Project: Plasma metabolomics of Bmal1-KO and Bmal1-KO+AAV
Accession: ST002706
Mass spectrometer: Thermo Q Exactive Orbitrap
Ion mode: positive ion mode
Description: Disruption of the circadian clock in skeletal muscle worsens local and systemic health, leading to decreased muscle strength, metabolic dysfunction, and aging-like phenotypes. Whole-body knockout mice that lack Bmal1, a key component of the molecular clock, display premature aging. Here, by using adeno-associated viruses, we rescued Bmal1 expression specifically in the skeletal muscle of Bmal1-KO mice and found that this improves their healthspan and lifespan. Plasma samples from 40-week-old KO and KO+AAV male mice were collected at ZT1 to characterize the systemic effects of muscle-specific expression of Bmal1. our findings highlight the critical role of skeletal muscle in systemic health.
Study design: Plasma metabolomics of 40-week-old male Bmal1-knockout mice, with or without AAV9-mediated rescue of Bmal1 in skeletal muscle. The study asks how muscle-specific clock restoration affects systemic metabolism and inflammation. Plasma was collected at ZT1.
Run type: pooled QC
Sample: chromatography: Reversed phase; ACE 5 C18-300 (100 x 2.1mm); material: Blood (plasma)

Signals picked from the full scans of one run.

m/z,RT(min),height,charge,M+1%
89.507,14.73,5.2e5,-,-
89.507,14.76,5.0e5,-,-
806.567,14.79,2.2e6,1,50
756.552,14.79,1.1e6,1,47
89.507,14.80,5.3e5,-,-
482.404,14.82,1.5e6,1,28
313.142,14.82,2.1e6,1,20
279.158,14.84,3.2e6,1,17
149.023,14.84,2.9e6,1,10
205.085,14.84,1.9e6,1,13
275.257,14.85,4.2e5,1,18
89.507,14.85,5.4e5,-,-
438.378,14.90,1.8e6,1,26
89.507,14.96,5.8e5,-,-
394.351,14.97,1.8e6,-,-
377.325,14.97,5.7e5,1,24
89.507,14.99,5.5e5,-,-
395.355,14.99,4.1e5,-,-
369.350,15.00,3.9e6,1,30
110.020,15.04,6.6e6,-,-
109.023,15.04,4.2e5,-,-
350.325,15.06,1.2e6,1,23
333.299,15.06,3.9e5,1,21
151.096,15.06,7.9e5,1,7
98.512,15.07,2.5e6,-,-
110.522,15.07,6.0e5,-,-
182.985,15.13,8.6e5,-,-
111.117,15.16,6.7e5,1,10
199.169,15.16,1.2e6,1,13
89.507,15.21,5.5e5,-,-
89.507,15.25,5.5e5,-,-
89.507,15.28,5.2e5,-,-
89.507,15.30,5.0e5,-,-
496.419,15.34,3.8e5,1,30
89.507,15.37,4.9e5,-,-
89.507,15.38,5.4e5,-,-
343.285,15.41,4.1e5,1,14
452.393,15.42,7.8e5,1,28
89.507,15.46,4.8e5,-,-
408.367,15.50,1.0e6,1,26
703.573,15.52,6.0e5,1,43
89.507,15.52,4.5e5,-,-
89.507,15.60,4.4e5,-,-
151.096,15.61,4.7e5,1,8
364.341,15.61,7.6e5,1,23
89.507,15.65,3.8e5,-,-
408.367,15.66,6.5e5,1,23
371.314,15.67,6.6e5,-,-
89.507,15.68,4.4e5,-,-
758.567,15.69,1.3e7,-,-
784.582,15.69,3.4e6,1,48
834.597,15.69,8.0e5,1,51
89.507,15.72,4.2e5,-,-
364.341,15.77,4.8e5,-,-
89.507,15.78,3.8e5,-,-
554.174,15.78,3.7e5,1,51
89.507,15.83,3.7e5,-,-
89.507,15.88,3.6e5,-,-
89.507,15.89,3.9e5,-,-
759.570,15.99,6.0e6,-,-
315.252,16.13,1.2e6,1,21
109.522,16.15,4.1e5,-,-
812.610,16.25,7.3e5,-,-
434.228,16.45,4.3e6,1,29
111.020,16.58,2.9e6,-,-
391.283,16.67,5.7e5,1,28
810.598,16.75,2.4e6,1,50
761.583,16.75,9.8e5,-,-
628.193,16.76,4.1e5,1,56
84.064,16.77,4.5e5,-,-
228.195,16.82,1.6e6,1,15
226.179,16.82,1.2e6,1,15
781.553,16.82,6.9e5,-,-
84.064,16.83,3.9e5,-,-
780.549,16.84,1.4e6,-,-
338.340,16.84,7.8e6,1,24
83.061,16.87,1.0e7,1,5
101.071,16.87,7.1e5,-,-
786.598,16.92,8.0e6,1,47
782.567,16.92,5.2e6,-,-
760.578,16.92,2.7e6,-,-
808.580,16.92,1.6e6,-,-
247.166,16.92,4.0e5,-,-
804.549,16.97,5.6e5,1,56
783.570,16.97,2.6e6,-,-
809.584,16.97,8.0e5,-,-
184.985,16.97,3.6e5,-,-
112.018,16.98,1.1e6,-,-
228.195,17.00,1.1e6,-,-
131.533,17.00,6.2e5,-,-
226.179,17.00,6.1e5,-,-
244.190,17.00,5.2e5,-,-
117.066,17.02,4.4e5,-,-
140.081,17.02,9.4e6,1,8
113.071,17.02,6.9e6,1,6
98.071,17.02,1.5e6,1,4
96.056,17.02,5.5e5,1,4
122.071,17.02,4.6e5,-,-
95.061,17.02,4.3e5,-,-
84.064,17.02,4.0e5,-,-
